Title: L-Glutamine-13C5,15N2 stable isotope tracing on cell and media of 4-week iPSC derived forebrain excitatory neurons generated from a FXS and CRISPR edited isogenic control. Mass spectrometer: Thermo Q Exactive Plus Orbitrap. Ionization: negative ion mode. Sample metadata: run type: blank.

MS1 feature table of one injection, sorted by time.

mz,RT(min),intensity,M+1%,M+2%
76.003,13.85,9.9e4,-,-
146.046,13.85,6.8e4,-,-
74.992,13.87,2.5e5,-,-
190.062,13.87,1.1e5,-,-
218.068,13.87,1.1e5,-,-
182.047,13.87,1.0e5,-,-
135.038,13.87,6.7e4,-,-
231.089,13.87,6.6e4,-,-
105.018,13.87,6.5e4,-,-
186.067,13.87,6.4e4,-,-
137.054,13.89,6.4e4,-,-
223.074,13.92,7.7e4,-,-
168.041,13.92,7.3e4,-,-
96.984,13.92,7.1e4,-,-
257.116,13.92,7.1e4,-,-
149.071,13.92,6.6e4,-,-
192.088,13.92,5.9e4,-,-
82.945,13.94,6.2e4,-,-
187.062,13.97,4.9e5,-,-
116.024,13.97,3.7e5,-,-
178.062,13.97,2.8e5,-,-
120.019,13.97,2.5e5,-,-
174.066,13.97,2.5e5,-,-
228.089,13.97,2.1e5,3,-
135.030,13.97,1.9e5,-,-
176.046,13.97,1.9e5,-,-
159.030,13.97,1.8e5,-,-
199.062,13.97,1.7e5,-,-
225.089,13.97,1.7e5,-,-
156.056,13.97,1.7e5,-,-
172.051,13.97,1.6e5,-,-
185.046,13.97,1.5e5,-,-
230.105,13.97,1.5e5,-,-
176.057,13.97,1.4e5,-,-
226.073,13.97,1.3e5,-,-
255.100,13.97,1.3e5,-,-
241.084,13.97,1.3e5,-,-
229.084,13.97,1.2e5,-,-
237.089,13.97,1.2e5,4,4
232.084,13.97,1.2e5,-,-
242.105,13.97,1.2e5,3,-
244.084,13.97,1.2e5,-,-
230.068,13.97,1.1e5,-,-
240.089,13.97,1.1e5,-,-
220.084,13.97,9.7e4,-,-
267.100,13.97,9.7e4,-,-
239.105,13.97,9.4e4,-,-
163.050,13.97,9.1e4,-,-
227.068,13.97,8.4e4,-,-
253.084,13.97,8.2e4,-,-
164.065,13.97,8.1e4,-,-
258.100,13.97,7.8e4,-,-
246.100,13.97,7.7e4,-,-
197.083,13.97,7.7e4,-,-
76.003,13.97,7.7e4,-,-
224.094,13.97,7.6e4,-,-
197.057,13.97,7.5e4,-,-
271.095,13.97,7.5e4,-,-
269.116,13.97,7.5e4,-,-
251.105,13.97,6.8e4,-,-
282.111,13.97,6.7e4,-,-
119.043,13.97,6.6e4,-,-
281.116,13.97,6.6e4,-,-
227.105,13.97,6.3e4,-,-
259.095,13.97,6.0e4,-,-
92.013,13.97,5.8e4,-,-
90.008,13.99,5.9e5,-,-
93.008,13.99,5.5e5,-,-
119.024,13.99,4.5e5,-,-
160.051,13.99,4.5e5,-,-
173.046,13.99,3.7e5,-,-
158.046,13.99,2.5e5,-,-
188.057,13.99,2.2e5,-,-
89.013,13.99,2.2e5,-,-
117.020,13.99,1.9e5,-,-
158.035,13.99,1.9e5,-,-
142.040,13.99,1.7e5,-,-
114.018,13.99,1.7e5,-,-
213.089,13.99,1.7e5,-,-
203.093,13.99,1.7e5,-,-
200.057,13.99,1.7e5,-,-
146.054,13.99,1.4e5,-,-
203.057,13.99,1.3e5,-,-
211.073,13.99,1.3e5,-,-
217.073,13.99,1.3e5,-,-
155.035,13.99,1.1e5,-,-
117.045,13.99,9.8e4,-,-
170.046,13.99,9.4e4,-,-
188.093,13.99,9.1e4,-,-
192.077,13.99,9.0e4,-,-
189.041,13.99,7.7e4,-,-
144.019,13.99,7.6e4,-,-
188.082,13.99,7.3e4,-,-
122.071,13.99,7.0e4,-,-
182.056,13.99,7.0e4,-,-
215.068,13.99,6.6e4,-,-
72.992,13.99,6.3e4,-,-
243.100,14.02,1.1e5,-,-
232.084,14.09,9.0e4,-,-
74.992,14.18,2.3e5,-,-
